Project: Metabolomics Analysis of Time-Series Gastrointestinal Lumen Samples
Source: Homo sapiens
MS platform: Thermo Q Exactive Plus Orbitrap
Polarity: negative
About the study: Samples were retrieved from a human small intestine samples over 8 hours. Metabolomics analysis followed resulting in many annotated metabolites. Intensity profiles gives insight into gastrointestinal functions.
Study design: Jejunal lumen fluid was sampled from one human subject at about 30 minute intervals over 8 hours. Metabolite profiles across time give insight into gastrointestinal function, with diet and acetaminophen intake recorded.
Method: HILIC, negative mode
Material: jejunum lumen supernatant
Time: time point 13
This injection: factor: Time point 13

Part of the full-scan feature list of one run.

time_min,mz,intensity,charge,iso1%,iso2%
8.78,243.098,1.6e5,1,17,-
8.78,272.085,9.7e4,-,-,-
8.79,74.023,4.5e5,-,-,-
8.79,302.135,2.8e5,1,12,-
8.79,172.021,1.0e5,-,-,-
8.79,177.039,5.8e5,-,-,-
8.79,446.150,5.3e5,1,20,-
8.79,295.102,3.2e5,-,-,-
8.79,449.169,2.7e5,1,19,23
8.79,330.130,2.1e5,-,-,-
8.79,131.033,1.9e5,-,-,-
8.79,244.962,1.5e5,-,-,-
8.79,231.059,1.4e5,-,-,-
8.79,106.046,1.3e5,-,-,-
8.79,234.077,1.2e5,-,-,-
8.79,377.106,1.2e5,-,-,-
8.80,253.130,5.7e5,1,11,-
8.80,304.150,3.8e5,1,15,-
8.80,343.123,1.4e5,-,-,-
8.80,531.203,1.3e5,1,27,-
8.80,446.188,1.2e5,-,-,-
8.80,295.092,1.1e5,-,-,-
8.80,379.100,9.6e4,-,-,-
8.80,179.045,9.5e4,-,-,-
8.81,254.981,6.4e5,1,4,6
8.81,332.145,2.2e5,1,16,-
8.81,389.129,9.7e4,-,-,-
8.82,196.975,2.4e5,1,5,5
8.82,135.028,2.1e5,-,-,-
8.83,331.161,3.5e5,1,14,-
8.83,290.135,3.0e5,1,14,-
8.83,346.161,1.6e5,-,-,-
8.83,288.119,4.0e5,1,13,-
8.83,267.145,2.8e5,1,14,-
8.84,112.984,3.5e5,-,-,-
8.84,387.187,2.6e5,1,18,-
8.85,100.932,2.4e5,-,-,-
8.85,119.033,1.4e5,-,-,-
8.86,113.034,4.6e5,-,-,-
8.86,101.023,3.6e5,1,4,-
